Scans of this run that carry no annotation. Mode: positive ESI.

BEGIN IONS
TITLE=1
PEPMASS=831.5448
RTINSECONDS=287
84.095 12
86.108 13
277.212 13
363.176 12
425.289 13
427.267 100
428.271 28
429.274 15
431.103 12
716.178 13
END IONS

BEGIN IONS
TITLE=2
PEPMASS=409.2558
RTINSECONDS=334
80.054 14
91.056 14
98.986 13
105.018 16
107.059 15
163.143 14
187.076 13
239.187 14
407.238 18
409.256 100
END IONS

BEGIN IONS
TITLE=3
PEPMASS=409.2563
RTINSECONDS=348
107.057 8
121.069 6
133.065 9
145.104 6
187.081 6
191.102 6
269.135 8
305.229 6
309.172 7
409.255 100
END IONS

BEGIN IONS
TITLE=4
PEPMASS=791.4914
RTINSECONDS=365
123.945 6
184.075 6
237.122 5
271.195 5
328.873 5
407.242 100
408.243 32
409.247 17
453.187 5
533.145 5
END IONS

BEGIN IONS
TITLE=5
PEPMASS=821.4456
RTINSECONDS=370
184.077 7
356.185 7
405.229 6
407.239 16
408.249 7
409.256 9
437.195 100
437.249 6
438.198 25
439.201 10
END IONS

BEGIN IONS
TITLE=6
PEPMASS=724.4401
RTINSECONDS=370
133.088 7
184.079 11
186.989 7
327.891 8
437.195 100
437.256 9
438.198 32
439.200 15
453.178 8
618.786 9
END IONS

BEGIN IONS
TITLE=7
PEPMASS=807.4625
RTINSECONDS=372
184.078 13
389.241 14
391.246 11
393.271 13
394.258 11
425.258 13
437.193 100
438.198 56
439.198 11
453.175 12
END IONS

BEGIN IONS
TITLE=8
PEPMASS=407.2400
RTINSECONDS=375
105.077 9
149.065 10
157.099 11
163.117 11
211.112 10
253.157 10
265.136 10
306.167 10
389.230 22
407.241 100
END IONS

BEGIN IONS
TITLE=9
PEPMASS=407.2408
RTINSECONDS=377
85.924 12
95.090 11
107.092 10
148.072 11
149.082 10
229.089 10
251.112 14
349.239 11
401.293 12
407.241 100
END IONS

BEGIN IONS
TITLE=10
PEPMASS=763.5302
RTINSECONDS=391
184.075 26
381.259 5
391.246 10
393.259 100
394.263 26
395.274 8
397.225 6
407.237 13
408.247 6
618.379 5
END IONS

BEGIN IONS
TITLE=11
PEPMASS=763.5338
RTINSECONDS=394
184.074 39
336.344 10
337.281 9
390.229 11
391.246 44
392.249 17
393.258 100
394.264 30
407.240 29
455.225 11
END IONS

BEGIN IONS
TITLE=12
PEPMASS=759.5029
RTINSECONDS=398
184.075 10
389.228 5
391.246 100
392.248 23
393.252 4
END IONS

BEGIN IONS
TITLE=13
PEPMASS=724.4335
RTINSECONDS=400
104.113 9
125.005 15
184.076 100
313.265 15
314.274 16
357.209 9
391.249 37
392.245 19
545.363 10
724.439 11
END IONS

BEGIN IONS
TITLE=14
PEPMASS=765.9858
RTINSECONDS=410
104.114 28
184.078 30
313.270 21
391.245 38
459.255 23
496.339 21
518.326 100
519.327 49
520.329 32
764.431 44
END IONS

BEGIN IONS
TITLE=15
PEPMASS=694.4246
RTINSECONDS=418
125.000 7
184.076 100
185.080 13
321.232 5
347.215 5
371.222 6
387.208 5
393.261 11
394.266 5
606.383 6
END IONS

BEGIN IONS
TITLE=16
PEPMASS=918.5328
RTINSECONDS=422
184.076 100
185.079 13
237.107 8
602.352 8
857.440 8
880.496 11
900.531 10
914.522 8
916.518 14
918.526 19
END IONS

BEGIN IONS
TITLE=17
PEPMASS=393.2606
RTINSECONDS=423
86.101 16
184.076 15
225.128 13
228.079 13
231.178 18
310.312 16
319.186 14
335.182 16
391.256 13
393.257 100
END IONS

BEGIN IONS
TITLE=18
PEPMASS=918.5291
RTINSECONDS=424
95.053 7
163.120 7
184.075 100
393.265 10
881.502 9
882.526 7
898.509 12
899.495 7
916.514 9
918.525 23
END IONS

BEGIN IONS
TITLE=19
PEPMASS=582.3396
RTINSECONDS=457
95.091 19
175.063 20
267.263 21
301.145 28
310.311 20
341.305 34
342.304 23
441.319 100
441.399 14
442.322 17
END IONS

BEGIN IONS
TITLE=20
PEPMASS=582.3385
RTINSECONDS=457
129.075 14
175.063 29
184.077 11
267.268 12
294.944 12
341.301 48
441.318 100
442.324 28
443.318 11
549.361 11
END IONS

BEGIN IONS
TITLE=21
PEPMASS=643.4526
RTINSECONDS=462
184.075 49
317.203 7
319.225 36
320.229 11
321.207 9
321.236 17
322.251 6
343.228 9
347.219 100
348.221 15
END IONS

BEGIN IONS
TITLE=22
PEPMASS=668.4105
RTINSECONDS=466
137.062 27
184.076 45
185.079 17
319.235 16
321.246 14
366.295 13
375.248 13
477.357 100
478.357 31
483.364 17
END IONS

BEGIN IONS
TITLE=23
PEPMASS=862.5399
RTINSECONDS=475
86.108 8
135.069 8
184.075 100
185.080 8
339.286 8
803.413 8
826.510 9
845.532 8
860.532 16
862.540 11
END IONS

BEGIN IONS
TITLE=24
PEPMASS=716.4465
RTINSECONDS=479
164.010 7
184.077 100
185.075 14
229.146 7
333.247 10
377.718 8
391.282 7
454.750 7
532.360 7
716.443 27
END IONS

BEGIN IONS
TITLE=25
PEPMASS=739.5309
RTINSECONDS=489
184.073 35
230.008 16
239.116 17
245.227 24
383.183 17
409.182 17
411.204 39
481.355 19
737.409 24
739.530 100
END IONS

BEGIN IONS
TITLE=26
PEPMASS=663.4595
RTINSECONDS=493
120.079 15
184.046 16
184.076 100
315.183 15
331.225 91
332.227 20
350.268 22
355.224 54
356.226 19
660.424 17
END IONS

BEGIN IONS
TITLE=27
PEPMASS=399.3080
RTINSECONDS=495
93.074 11
97.107 10
109.109 12
184.076 16
207.180 12
217.017 10
296.292 16
331.220 12
360.262 11
399.307 100
END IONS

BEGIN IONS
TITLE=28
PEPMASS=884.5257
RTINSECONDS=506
176.977 8
184.075 100
184.105 10
342.332 8
371.258 7
504.376 10
592.449 8
700.304 8
868.530 10
884.527 9
END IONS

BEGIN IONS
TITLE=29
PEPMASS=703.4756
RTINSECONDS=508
184.077 98
185.081 12
335.223 30
373.215 68
374.217 17
377.304 12
391.241 12
517.397 11
701.463 44
703.478 100
END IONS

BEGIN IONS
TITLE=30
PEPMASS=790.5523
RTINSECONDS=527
168.183 5
184.075 100
185.081 13
314.278 7
364.260 6
611.464 8
646.406 8
647.422 5
788.538 6
790.554 11
END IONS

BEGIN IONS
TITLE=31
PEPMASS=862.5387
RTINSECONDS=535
184.077 100
299.203 10
639.507 10
657.504 14
673.512 15
675.526 26
677.534 11
741.442 10
858.566 10
860.538 12
END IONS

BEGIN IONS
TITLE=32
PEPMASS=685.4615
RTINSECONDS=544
133.086 7
184.072 7
317.209 9
335.221 11
357.234 11
373.234 8
375.245 6
387.285 7
683.457 9
685.465 100
END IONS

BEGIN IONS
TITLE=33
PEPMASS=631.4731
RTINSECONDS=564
178.094 15
183.078 16
214.085 15
223.066 20
298.797 14
315.111 14
333.272 22
493.314 16
563.257 14
631.470 100
END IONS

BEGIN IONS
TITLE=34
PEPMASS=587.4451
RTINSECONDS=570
147.055 12
184.081 12
193.121 12
221.082 16
244.842 12
445.216 12
453.115 13
585.421 18
585.467 15
587.447 100
END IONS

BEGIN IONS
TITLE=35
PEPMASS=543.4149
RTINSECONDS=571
134.029 12
144.079 13
161.143 12
303.201 14
315.080 14
399.196 12
400.218 12
500.387 12
541.368 15
543.417 100
END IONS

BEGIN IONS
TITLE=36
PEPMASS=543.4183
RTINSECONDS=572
119.090 13
123.116 10
124.089 11
189.125 10
212.182 10
233.107 11
235.142 10
291.228 11
347.955 15
543.422 100
END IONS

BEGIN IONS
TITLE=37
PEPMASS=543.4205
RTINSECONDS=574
135.083 17
139.091 13
175.144 12
237.253 12
375.214 13
401.272 12
499.071 16
541.328 16
541.421 12
543.421 100
END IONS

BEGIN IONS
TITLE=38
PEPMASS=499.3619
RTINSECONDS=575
95.092 11
97.065 12
123.046 15
184.067 10
203.117 10
207.020 10
218.086 10
218.938 10
303.153 13
499.360 100
END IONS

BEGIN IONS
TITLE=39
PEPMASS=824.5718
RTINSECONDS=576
184.074 100
185.085 12
309.121 12
333.245 12
417.317 13
441.273 12
505.424 13
601.085 13
635.584 17
822.529 13
END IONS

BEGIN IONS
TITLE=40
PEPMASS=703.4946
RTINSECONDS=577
124.091 20
184.076 46
202.107 17
221.141 16
301.970 17
311.295 30
339.288 17
504.272 16
701.507 16
703.494 100
END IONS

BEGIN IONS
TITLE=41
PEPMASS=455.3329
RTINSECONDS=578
95.088 14
99.062 15
116.087 14
149.928 13
174.104 11
342.081 12
384.057 12
392.320 18
453.223 12
455.337 100
END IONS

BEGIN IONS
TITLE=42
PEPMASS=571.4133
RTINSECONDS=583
95.090 9
131.077 8
151.147 10
167.035 8
206.988 10
325.213 8
355.339 8
506.497 8
528.408 9
571.415 100
END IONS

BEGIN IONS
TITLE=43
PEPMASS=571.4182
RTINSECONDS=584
133.093 11
135.141 10
143.021 10
230.140 10
277.139 10
277.172 9
406.117 11
420.976 10
437.898 10
571.417 100
END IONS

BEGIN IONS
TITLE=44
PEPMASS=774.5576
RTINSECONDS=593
133.090 12
184.076 100
184.110 14
191.146 11
263.089 14
518.436 12
619.426 11
658.427 12
736.151 12
756.553 19
END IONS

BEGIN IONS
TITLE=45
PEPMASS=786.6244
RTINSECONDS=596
109.962 9
133.088 9
177.123 13
184.075 100
185.078 9
211.242 9
247.108 9
343.326 11
417.285 9
479.345 10
END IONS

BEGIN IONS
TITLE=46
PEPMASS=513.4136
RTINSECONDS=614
96.101 17
255.148 14
267.119 16
311.731 17
313.091 15
337.257 14
377.279 17
489.150 16
511.384 24
513.415 100
END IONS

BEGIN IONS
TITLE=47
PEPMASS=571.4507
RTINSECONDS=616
87.053 14
142.945 12
206.899 12
251.096 13
315.189 25
403.413 13
569.307 14
569.387 12
569.450 15
571.456 100
END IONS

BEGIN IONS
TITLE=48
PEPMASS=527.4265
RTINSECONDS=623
115.076 13
137.059 13
221.117 14
226.051 16
233.113 17
261.096 13
371.181 17
433.399 21
525.412 19
527.427 100
END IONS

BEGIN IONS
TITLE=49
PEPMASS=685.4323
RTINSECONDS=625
107.973 6
177.111 5
221.008 5
271.134 6
356.200 5
390.210 6
442.934 6
608.381 7
619.549 5
685.434 100
END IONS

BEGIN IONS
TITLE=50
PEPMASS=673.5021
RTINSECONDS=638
147.082 13
149.130 13
222.112 14
335.220 28
421.225 12
504.406 13
509.266 13
529.525 12
551.321 18
673.498 100
END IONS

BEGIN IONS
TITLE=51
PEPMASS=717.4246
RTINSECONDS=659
213.127 15
233.062 15
245.938 16
416.307 16
482.178 17
497.286 18
669.397 27
670.409 100
671.410 20
672.425 16
END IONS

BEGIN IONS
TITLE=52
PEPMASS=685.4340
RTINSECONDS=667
111.117 11
135.009 10
211.037 10
315.196 10
475.253 10
493.237 12
620.409 10
683.439 12
683.505 10
685.435 100
END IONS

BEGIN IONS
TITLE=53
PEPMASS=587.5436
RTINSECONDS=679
175.104 15
191.027 13
233.220 13
239.026 18
276.100 13
295.149 13
316.970 13
472.389 13
585.484 20
587.543 100
END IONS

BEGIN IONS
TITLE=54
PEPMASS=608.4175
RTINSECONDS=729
224.106 14
254.284 13
282.314 21
454.549 15
479.366 13
520.571 14
538.319 15
605.403 18
606.659 17
608.418 100
END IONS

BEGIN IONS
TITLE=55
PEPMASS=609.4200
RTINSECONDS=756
176.217 21
184.079 19
282.320 42
283.321 31
311.690 21
346.979 21
369.234 21
449.027 21
607.362 20
609.419 100
END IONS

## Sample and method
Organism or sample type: Mus musculus
Acquired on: maXis
This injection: sex: female; extract: ethanol-water (9:1); method: extraction ethanol-water (9:1); C18 positive ESI; genotype: germ free; health: healthy
Study: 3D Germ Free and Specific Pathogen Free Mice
